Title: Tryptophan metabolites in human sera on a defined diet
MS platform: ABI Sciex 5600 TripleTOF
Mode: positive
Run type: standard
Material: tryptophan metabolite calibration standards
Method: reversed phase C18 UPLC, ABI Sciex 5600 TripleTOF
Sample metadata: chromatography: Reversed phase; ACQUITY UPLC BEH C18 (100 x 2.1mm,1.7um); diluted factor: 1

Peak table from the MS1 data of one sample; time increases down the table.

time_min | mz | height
4.03 | 132.078 | 2.5e2
4.03 | 158.019 | 2.5e2
4.03 | 373.150 | 2.4e2
4.03 | 242.283 | 2.3e2
4.03 | 169.114 | 2.2e2
4.41 | 303.922 | 4.0e2
4.41 | 371.150 | 4.0e2
4.41 | 391.332 | 3.8e2
4.41 | 262.888 | 3.5e2
4.56 | 260.968 | 3.0e2
4.56 | 355.116 | 2.4e2
4.72 | 149.108 | 3.6e2
4.72 | 243.996 | 2.9e2
4.72 | 121.039 | 2.5e2
4.76 | 55.938 | 5.8e2
4.76 | 171.118 | 3.1e2
4.79 | 115.975 | 1.2e3
4.79 | 130.063 | 6.3e2
4.79 | 156.982 | 6.3e2
4.79 | 219.200 | 4.4e2
4.79 | 172.996 | 4.3e2
4.79 | 118.097 | 4.2e2
4.79 | 101.973 | 3.7e2
4.79 | 371.361 | 3.6e2
4.79 | 110.971 | 3.3e2
4.79 | 127.052 | 3.3e2
4.79 | 181.952 | 3.1e2
4.79 | 55.012 | 2.8e2
4.79 | 206.047 | 2.7e2
4.79 | 203.076 | 2.7e2
4.79 | 108.053 | 2.6e2
4.79 | 125.978 | 2.6e2
4.79 | 218.130 | 2.5e2
4.79 | 384.349 | 2.5e2
4.79 | 383.346 | 2.5e2
4.79 | 133.114 | 2.4e2
4.87 | 56.968 | 2.8e2
4.87 | 197.103 | 2.5e2
4.95 | 206.068 | 3.0e3
4.95 | 220.049 | 5.9e2
5.02 | 122.976 | 2.6e2
5.02 | 220.137 | 2.4e2
5.02 | 193.144 | 2.4e2
5.02 | 217.030 | 2.3e2
5.10 | 352.357 | 1.4e3
5.10 | 98.970 | 1.2e3
5.10 | 195.934 | 1.1e3
5.10 | 128.964 | 1.0e3
5.10 | 313.184 | 6.7e2
5.10 | 353.361 | 6.2e2
5.10 | 171.016 | 4.4e2
5.10 | 371.150 | 4.2e2
5.10 | 241.913 | 4.0e2
5.10 | 239.265 | 3.8e2
5.10 | 241.281 | 3.7e2
5.10 | 160.981 | 3.7e2
5.10 | 123.091 | 3.6e2
5.10 | 358.246 | 3.6e2
5.10 | 186.008 | 3.5e2
5.10 | 239.120 | 3.4e2
5.10 | 181.953 | 3.4e2
5.10 | 129.984 | 3.2e2
5.10 | 116.982 | 3.1e2
5.10 | 195.142 | 2.8e2
5.10 | 230.129 | 2.7e2
5.10 | 341.137 | 2.6e2
5.10 | 153.142 | 2.5e2
5.10 | 253.985 | 2.4e2
5.10 | 367.347 | 2.3e2
5.10 | 91.062 | 2.3e2
5.10 | 267.017 | 2.3e2
5.10 | 159.130 | 2.3e2
5.10 | 225.283 | 2.2e2
5.14 | 215.150 | 4.4e2
5.22 | 162.072 | 7.8e3
5.22 | 195.103 | 6.8e3
5.22 | 194.097 | 5.3e2
5.22 | 167.104 | 3.5e2
5.25 | 190.071 | 5.5e3
5.25 | 391.334 | 4.7e2
5.41 | 279.128 | 2.5e2
5.64 | 262.890 | 3.2e2
5.75 | 134.073 | 4.5e3
5.75 | 69.999 | 3.5e2
5.75 | 55.012 | 3.0e2
5.94 | 352.357 | 1.0e3
5.94 | 353.360 | 5.3e2
5.94 | 391.333 | 4.7e2
5.94 | 205.109 | 3.0e2
5.94 | 270.313 | 2.6e2
5.94 | 303.921 | 2.3e2
6.21 | 186.243 | 8.3e2
6.25 | 218.049 | 5.3e2
6.25 | 153.107 | 2.5e2
6.29 | 84.004 | 3.5e2
6.33 | 225.986 | 3.8e2
6.33 | 108.090 | 2.6e2
6.33 | 221.180 | 2.4e2
6.37 | 136.075 | 5.9e2
6.37 | 171.119 | 3.0e2
6.37 | 55.013 | 2.8e2
6.37 | 145.969 | 2.3e2
6.37 | 90.515 | 2.3e2
6.40 | 124.977 | 1.1e3
6.40 | 239.117 | 8.9e2
6.40 | 352.357 | 8.4e2
6.40 | 100.965 | 6.4e2
6.40 | 217.131 | 6.1e2
6.40 | 208.968 | 5.5e2
6.40 | 175.996 | 4.8e2
6.40 | 117.970 | 4.6e2
6.40 | 258.918 | 4.2e2
6.40 | 171.016 | 3.2e2
6.40 | 140.002 | 2.9e2
6.40 | 101.950 | 2.9e2
6.40 | 371.147 | 2.8e2
6.40 | 107.960 | 2.5e2
6.40 | 279.128 | 2.5e2
6.40 | 172.011 | 2.4e2
6.40 | 135.959 | 2.3e2
6.44 | 206.105 | 2.9e3
6.44 | 146.075 | 3.1e2
6.60 | 236.196 | 7.4e2
6.60 | 341.138 | 2.6e2
6.63 | 162.072 | 2.1e3
6.63 | 144.059 | 5.3e2
6.67 | 149.038 | 7.8e2
6.67 | 128.982 | 3.8e2
6.67 | 173.098 | 3.7e2
6.67 | 234.010 | 3.1e2
6.67 | 158.018 | 2.4e2
6.71 | 241.133 | 8.2e2
6.71 | 109.111 | 3.4e2
6.75 | 118.076 | 1.3e3
6.75 | 196.909 | 3.4e2
6.75 | 371.366 | 3.1e2
6.75 | 262.889 | 3.1e2
6.75 | 275.924 | 2.9e2
6.75 | 353.359 | 2.9e2
6.75 | 155.019 | 2.3e2
6.75 | 225.140 | 2.3e2
6.79 | 69.999 | 3.4e2
6.86 | 300.182 | 4.5e2
6.86 | 391.334 | 4.3e2
6.86 | 303.922 | 3.5e2
6.86 | 301.182 | 2.6e2
6.98 | 273.201 | 7.4e2
6.98 | 251.215 | 2.3e2
7.02 | 199.117 | 3.8e2
7.13 | 229.168 | 2.7e2
7.28 | 130.077 | 1.1e3
7.36 | 148.091 | 5.3e3
7.36 | 185.135 | 6.7e2
7.55 | 243.914 | 3.7e2
7.55 | 241.282 | 3.2e2
7.55 | 262.889 | 2.8e2
7.55 | 90.515 | 2.7e2
7.55 | 201.029 | 2.3e2
7.55 | 149.108 | 2.3e2
7.59 | 145.945 | 1.0e3
7.59 | 126.976 | 7.8e2
7.59 | 352.357 | 7.1e2
7.59 | 300.182 | 6.7e2
7.59 | 195.934 | 6.7e2
7.59 | 186.977 | 6.6e2
7.59 | 335.168 | 4.8e2
7.59 | 208.967 | 4.8e2
7.59 | 236.967 | 4.4e2
7.59 | 149.039 | 4.3e2
7.59 | 301.181 | 3.5e2
7.59 | 353.362 | 3.2e2
7.59 | 391.336 | 3.0e2
7.59 | 162.015 | 2.9e2
7.63 | 117.946 | 1.8e3
7.63 | 124.977 | 1.2e3
7.63 | 98.970 | 1.1e3
7.63 | 157.983 | 6.0e2
7.63 | 239.117 | 4.0e2
7.63 | 173.098 | 3.9e2
7.63 | 190.954 | 3.9e2
7.63 | 219.201 | 3.4e2
7.63 | 279.128 | 3.1e2
7.63 | 171.121 | 2.9e2
7.63 | 367.348 | 2.7e2
7.67 | 128.964 | 6.9e2
7.67 | 257.168 | 4.0e2
7.71 | 225.985 | 3.9e2
7.71 | 273.202 | 3.6e2
8.24 | 273.200 | 2.3e2
8.28 | 145.945 | 1.0e3
8.28 | 141.973 | 6.0e2
8.28 | 335.167 | 6.0e2
8.28 | 143.974 | 5.4e2
8.28 | 141.002 | 4.3e2
8.28 | 149.038 | 4.2e2
8.28 | 187.081 | 3.4e2
8.28 | 300.180 | 3.0e2
8.32 | 352.357 | 9.8e2
8.32 | 97.971 | 8.6e2
8.32 | 100.966 | 6.4e2
8.32 | 219.199 | 5.8e2
8.32 | 391.333 | 4.7e2
8.32 | 371.151 | 4.6e2
8.32 | 159.980 | 4.5e2
8.32 | 258.918 | 4.4e2
8.32 | 94.974 | 4.3e2
8.32 | 213.135 | 4.0e2
8.32 | 341.139 | 3.8e2
8.32 | 145.969 | 3.3e2
8.32 | 101.973 | 3.1e2
8.32 | 275.922 | 3.0e2
8.32 | 225.986 | 2.9e2
8.32 | 209.111 | 2.6e2
8.32 | 393.347 | 2.4e2
8.43 | 128.964 | 9.8e2
8.47 | 84.004 | 3.0e2
8.51 | 331.251 | 3.1e2
8.55 | 117.970 | 4.4e2
8.55 | 162.015 | 3.5e2
8.55 | 156.983 | 3.1e2
8.55 | 139.126 | 2.5e2
8.55 | 186.006 | 2.4e2
8.55 | 149.108 | 2.3e2
8.59 | 175.996 | 2.6e2
8.66 | 55.011 | 3.3e2
8.66 | 56.053 | 2.6e2
8.66 | 90.515 | 2.4e2
8.70 | 99.977 | 4.5e2
8.70 | 279.128 | 2.3e2
8.74 | 69.999 | 4.5e2
8.86 | 236.196 | 2.4e2
8.86 | 110.970 | 2.3e2
9.09 | 222.174 | 2.3e2
9.20 | 142.981 | 4.5e2
9.20 | 190.955 | 4.5e2
9.24 | 119.096 | 2.8e2
9.43 | 239.117 | 3.1e2
9.43 | 413.320 | 2.8e2
9.43 | 90.515 | 2.7e2
9.47 | 315.219 | 5.4e2
9.47 | 195.935 | 5.2e2
9.47 | 156.982 | 2.4e2
9.51 | 130.980 | 2.0e3
9.51 | 145.945 | 8.8e2
9.51 | 97.971 | 8.1e2
9.51 | 128.964 | 7.3e2
9.51 | 100.965 | 5.6e2
9.51 | 157.983 | 5.2e2
9.51 | 143.974 | 4.7e2
9.51 | 114.982 | 4.5e2
9.51 | 236.968 | 3.2e2
9.51 | 117.970 | 3.2e2
9.51 | 353.361 | 2.7e2
9.51 | 262.890 | 2.6e2
9.51 | 371.151 | 2.6e2
9.51 | 138.994 | 2.6e2
9.51 | 122.976 | 2.6e2
9.51 | 223.120 | 2.5e2
9.51 | 139.090 | 2.4e2
9.51 | 149.108 | 2.3e2
9.62 | 84.004 | 3.5e2
9.66 | 112.966 | 2.1e3
9.66 | 352.358 | 7.5e2
9.66 | 113.974 | 6.7e2
9.66 | 208.968 | 5.2e2
9.66 | 173.098 | 4.6e2
9.66 | 175.996 | 3.4e2
9.66 | 94.974 | 3.2e2
9.66 | 131.981 | 3.2e2
9.66 | 305.196 | 2.8e2
9.66 | 279.128 | 2.6e2
9.66 | 383.342 | 2.4e2
9.66 | 221.142 | 2.4e2
9.66 | 258.919 | 2.4e2
9.66 | 243.914 | 2.3e2
9.66 | 171.119 | 2.3e2
9.70 | 391.335 | 2.9e2
9.85 | 97.974 | 3.8e2
9.85 | 213.136 | 3.4e2
9.89 | 241.281 | 3.0e2
10.20 | 158.978 | 2.6e3
10.20 | 124.977 | 1.4e3
10.20 | 335.168 | 6.0e2
10.20 | 217.131 | 5.7e2
10.20 | 220.207 | 4.9e2
10.20 | 149.039 | 4.6e2
10.20 | 136.075 | 4.3e2
10.20 | 118.097 | 4.1e2
10.20 | 175.996 | 3.9e2
10.20 | 97.976 | 3.8e2
10.20 | 190.955 | 3.4e2
10.20 | 236.967 | 3.3e2
10.20 | 261.161 | 2.9e2
10.20 | 205.110 | 2.8e2
10.20 | 153.107 | 2.5e2
10.20 | 194.139 | 2.5e2
10.20 | 172.011 | 2.5e2
10.20 | 139.126 | 2.3e2
10.27 | 239.118 | 4.2e2
10.27 | 208.968 | 3.5e2
10.27 | 393.352 | 3.5e2
10.27 | 97.964 | 3.5e2
10.27 | 305.194 | 3.3e2
10.31 | 151.092 | 2.8e2
10.43 | 277.075 | 4.8e3
10.47 | 213.171 | 1.0e3
10.47 | 236.194 | 3.9e2
10.50 | 226.207 | 1.7e3
10.50 | 266.206 | 8.5e2
10.50 | 244.220 | 7.9e2
10.66 | 100.966 | 6.3e2
10.66 | 186.977 | 6.0e2
10.66 | 371.150 | 3.3e2
10.66 | 391.334 | 2.9e2
10.66 | 140.107 | 2.5e2
10.70 | 126.975 | 9.1e2
10.70 | 186.079 | 7.5e2
10.77 | 69.999 | 4.8e2
10.81 | 261.142 | 3.9e2
10.89 | 199.117 | 2.4e2
11.12 | 167.127 | 2.5e2
11.27 | 242.312 | 7.9e2
11.27 | 214.277 | 3.3e2
11.31 | 97.970 | 5.9e2
11.31 | 195.934 | 4.7e2
11.35 | 149.039 | 7.1e2
11.35 | 97.974 | 6.1e2
11.35 | 391.334 | 5.8e2
11.35 | 352.357 | 5.0e2
11.35 | 372.147 | 4.1e2
11.35 | 123.067 | 2.7e2
11.35 | 125.976 | 2.5e2
11.35 | 221.181 | 2.5e2
11.54 | 84.003 | 3.4e2
11.58 | 141.973 | 5.4e2
11.58 | 99.977 | 5.1e2
11.58 | 117.970 | 4.5e2
11.58 | 136.075 | 4.2e2
11.58 | 97.975 | 3.7e2
11.58 | 140.082 | 3.6e2
11.58 | 130.062 | 3.6e2
11.58 | 172.997 | 3.4e2
11.58 | 341.137 | 3.1e2
11.58 | 295.186 | 3.0e2
11.58 | 313.183 | 3.0e2
11.58 | 209.179 | 2.9e2
11.58 | 371.149 | 2.8e2
11.58 | 214.115 | 2.8e2
11.58 | 145.970 | 2.7e2
11.58 | 190.954 | 2.4e2
11.58 | 261.160 | 2.3e2
11.58 | 336.172 | 2.3e2
11.62 | 69.999 | 5.2e2
11.62 | 69.049 | 3.1e2
11.65 | 158.171 | 2.1e3
11.65 | 310.277 | 1.1e3
11.65 | 210.117 | 3.1e2
11.65 | 305.194 | 2.8e2
11.65 | 159.981 | 2.6e2
11.65 | 220.206 | 2.4e2
11.65 | 140.107 | 2.3e2
11.69 | 250.208 | 4.4e3
11.69 | 228.223 | 3.4e3
11.69 | 211.193 | 5.4e2
11.69 | 53.017 | 5.2e2
11.69 | 55.012 | 3.5e2
11.69 | 118.097 | 3.4e2
11.69 | 70.996 | 2.4e2
11.69 | 268.222 | 2.3e2
11.77 | 193.181 | 4.4e2
11.81 | 171.118 | 2.2e2
11.85 | 257.102 | 2.0e3
11.85 | 274.120 | 4.1e2
11.85 | 195.093 | 3.5e2
11.85 | 61.043 | 3.2e2
11.88 | 145.137 | 1.8e3
11.88 | 224.097 | 2.6e2
11.92 | 97.975 | 2.4e2
11.96 | 103.965 | 2.4e2
12.08 | 225.175 | 3.6e2
12.11 | 193.144 | 2.8e2
12.11 | 220.138 | 2.7e2
12.11 | 194.141 | 2.6e2
12.19 | 309.170 | 1.4e3
12.19 | 271.222 | 7.0e2
12.19 | 141.004 | 2.7e2
12.23 | 97.963 | 5.2e2
12.23 | 173.097 | 5.2e2
12.23 | 353.203 | 3.6e2
12.23 | 261.163 | 3.2e2
12.27 | 245.108 | 2.3e3
12.27 | 149.039 | 1.3e3
12.27 | 177.074 | 5.9e2
12.27 | 227.191 | 5.3e2
12.27 | 279.194 | 4.9e2
12.27 | 291.194 | 4.0e2
12.27 | 150.043 | 3.4e2
12.27 | 185.137 | 2.6e2
12.27 | 138.994 | 2.5e2
12.27 | 140.989 | 2.4e2
